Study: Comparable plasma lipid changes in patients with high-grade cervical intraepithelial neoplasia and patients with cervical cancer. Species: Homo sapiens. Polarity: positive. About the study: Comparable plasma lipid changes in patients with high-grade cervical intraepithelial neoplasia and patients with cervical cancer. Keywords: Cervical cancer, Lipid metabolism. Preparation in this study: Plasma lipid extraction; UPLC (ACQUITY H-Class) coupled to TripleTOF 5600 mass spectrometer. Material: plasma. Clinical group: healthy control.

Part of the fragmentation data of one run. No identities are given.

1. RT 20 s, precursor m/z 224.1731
{"mz_array": [133.0865, 139.0023, 151.0932, 165.0521, 207.1573, 224.1745],
 "intensity_array": [13, 13, 13, 19, 34, 100]}

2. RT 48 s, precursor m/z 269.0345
{"mz_array": [104.9890, 104.9934, 105.0426, 186.9902, 186.9960, 269.0331],
 "intensity_array": [40, 40, 13, 93, 100, 20]}

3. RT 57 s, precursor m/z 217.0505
{"mz_array": [98.9754, 158.0024, 158.0060, 158.0113],
 "intensity_array": [31, 15, 77, 100]}

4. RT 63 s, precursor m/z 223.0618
{"mz_array": [149.0198, 177.0504, 207.0294, 207.0355, 223.0612],
 "intensity_array": [16, 10, 69, 100, 79]}

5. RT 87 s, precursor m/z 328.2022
{"mz_array": [251.9958, 261.2184, 279.2298, 283.1722, 311.2441, 311.2516, 328.2021],
 "intensity_array": [38, 38, 38, 100, 38, 58, 58]}

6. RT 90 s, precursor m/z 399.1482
{"mz_array": [59.0633, 59.0676, 338.9623, 399.1444],
 "intensity_array": [41, 29, 24, 100]}

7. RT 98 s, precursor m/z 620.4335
{"mz_array": [128.9530, 620.4312],
 "intensity_array": [5, 100]}

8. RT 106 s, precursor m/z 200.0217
{"mz_array": [98.9714, 98.9770, 98.9812, 140.0003, 158.9899, 158.9953, 158.9988, 159.0291, 159.0362, 200.0191],
 "intensity_array": [37, 100, 26, 58, 21, 53, 21, 26, 42, 16]}

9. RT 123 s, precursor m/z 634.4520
{"mz_array": [528.8350, 572.8130, 617.4058, 617.4234, 634.4434, 634.4540],
 "intensity_array": [6, 4, 4, 8, 100, 72]}

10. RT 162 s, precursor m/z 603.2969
{"mz_array": [496.3358, 518.3022, 518.3184, 603.2936, 603.3005],
 "intensity_array": [17, 11, 22, 67, 100]}

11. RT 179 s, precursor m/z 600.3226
{"mz_array": [437.2075, 518.3089, 518.3154, 518.3218, 540.2979, 582.2048, 600.3199, 600.3304],
 "intensity_array": [12, 20, 16, 24, 12, 8, 100, 64]}

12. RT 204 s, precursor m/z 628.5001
{"mz_array": [157.0983, 175.0950, 543.1580, 545.3499, 554.9970, 566.4894, 568.1182, 611.4408, 628.4919, 628.5062],
 "intensity_array": [3, 3, 3, 3, 3, 3, 3, 6, 100, 40]}

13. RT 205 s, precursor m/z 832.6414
{"mz_array": [89.0658, 771.0585, 772.0358, 772.0868, 832.6365],
 "intensity_array": [4, 4, 4, 4, 100]}

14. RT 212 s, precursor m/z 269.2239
{"mz_array": [59.0613, 93.0756, 119.0864, 210.1681, 213.1631, 214.1709, 225.1470, 226.1530, 226.1721, 226.1785, 227.1123, 227.1314, 227.1698, 227.1740, 233.1608, 251.2029, 251.2208, 252.0411, 252.1668, 269.2214, 269.2238, 269.2261],
 "intensity_array": [5, 10, 10, 10, 5, 5, 5, 5, 5, 5, 5, 5, 5, 5, 5, 10, 5, 5, 5, 45, 80, 100]}

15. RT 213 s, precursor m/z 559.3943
{"mz_array": [59.0581, 59.0646, 559.3928, 559.3995],
 "intensity_array": [3, 21, 100, 64]}

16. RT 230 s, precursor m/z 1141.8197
{"mz_array": [441.2581, 1017.6700, 1027.8140, 1035.8425, 1050.7565, 1051.3383, 1057.6284, 1059.6235, 1061.8922, 1079.7153, 1141.8102, 1141.8197, 1141.8340],
 "intensity_array": [5, 5, 5, 5, 5, 5, 5, 5, 5, 5, 58, 100, 67]}

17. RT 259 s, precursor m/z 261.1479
{"mz_array": [71.0864, 102.9720, 114.0630, 119.0322, 127.0746, 127.1080, 138.9341, 157.1000, 160.0356, 188.1513, 200.9614, 201.0195, 201.9621, 202.9331, 202.9512, 261.1455],
 "intensity_array": [11, 11, 11, 11, 11, 11, 11, 11, 11, 11, 22, 11, 11, 11, 11, 100]}

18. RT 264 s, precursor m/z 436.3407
{"mz_array": [149.0217, 279.1690, 377.1299, 391.2727, 391.2783, 391.2838, 391.2894, 419.3463, 419.3665, 419.3839, 419.3897, 436.3396, 436.3455],
 "intensity_array": [22, 11, 11, 17, 50, 39, 45, 11, 28, 22, 17, 100, 78]}

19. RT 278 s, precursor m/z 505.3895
{"mz_array": [59.0166, 133.0913, 362.2242, 488.3631, 496.8644, 496.8707, 496.8833, 496.8928, 505.3851],
 "intensity_array": [3, 6, 6, 6, 25, 37, 21, 15, 100]}

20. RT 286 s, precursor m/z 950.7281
{"mz_array": [277.6903, 386.3575, 868.0508, 876.2290, 878.0828, 888.6819, 888.8293, 888.8883, 889.1074, 889.2085, 904.7338, 950.7258, 950.7388],
 "intensity_array": [4, 4, 4, 4, 4, 4, 4, 4, 4, 4, 8, 100, 66]}

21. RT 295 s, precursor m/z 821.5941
{"mz_array": [430.2479, 431.2361, 700.3914, 701.1506, 819.0270, 821.5845, 821.5926, 821.6047],
 "intensity_array": [5, 5, 5, 5, 10, 53, 58, 100]}

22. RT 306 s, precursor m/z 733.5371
{"mz_array": [328.0258, 381.2894, 629.9634, 640.5325, 643.4932, 657.1848, 658.5184, 659.4723, 733.5337, 733.5452],
 "intensity_array": [6, 6, 6, 6, 6, 6, 6, 6, 100, 99]}

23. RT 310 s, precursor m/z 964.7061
{"mz_array": [379.0002, 500.9703, 858.8555, 871.5517, 872.6658, 873.9518, 874.5492, 893.2246, 902.6363, 902.8188, 902.8655, 903.0226, 964.7008, 964.7139],
 "intensity_array": [5, 5, 5, 5, 5, 5, 5, 5, 5, 5, 5, 5, 96, 100]}

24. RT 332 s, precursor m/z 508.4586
{"mz_array": [57.0876, 491.4209, 491.4271, 491.4365, 491.4553, 508.4510, 508.4574],
 "intensity_array": [5, 26, 26, 53, 16, 100, 85]}

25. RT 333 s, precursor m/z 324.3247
{"mz_array": [59.0589, 149.0265, 205.0841, 279.1612, 282.1744, 324.3228, 324.3279],
 "intensity_array": [3, 6, 10, 22, 6, 100, 77]}

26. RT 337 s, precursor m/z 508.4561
{"mz_array": [239.1509, 491.4156, 491.4250, 491.4313, 491.4407, 491.4501, 506.8891, 508.4521, 508.4617],
 "intensity_array": [4, 25, 29, 31, 18, 18, 4, 100, 52]}

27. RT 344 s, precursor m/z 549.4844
{"mz_array": [59.0654, 540.8950, 549.4888],
 "intensity_array": [10, 35, 100]}

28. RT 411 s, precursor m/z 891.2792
{"mz_array": [59.0612, 59.0666, 808.4072, 829.7897, 891.2746, 891.2830],
 "intensity_array": [4, 8, 4, 4, 100, 75]}

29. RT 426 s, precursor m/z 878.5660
{"mz_array": [231.0442, 878.5561, 878.5687],
 "intensity_array": [3, 89, 100]}

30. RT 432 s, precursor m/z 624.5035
{"mz_array": [55.0575, 157.0876, 624.5026],
 "intensity_array": [4, 4, 100]}
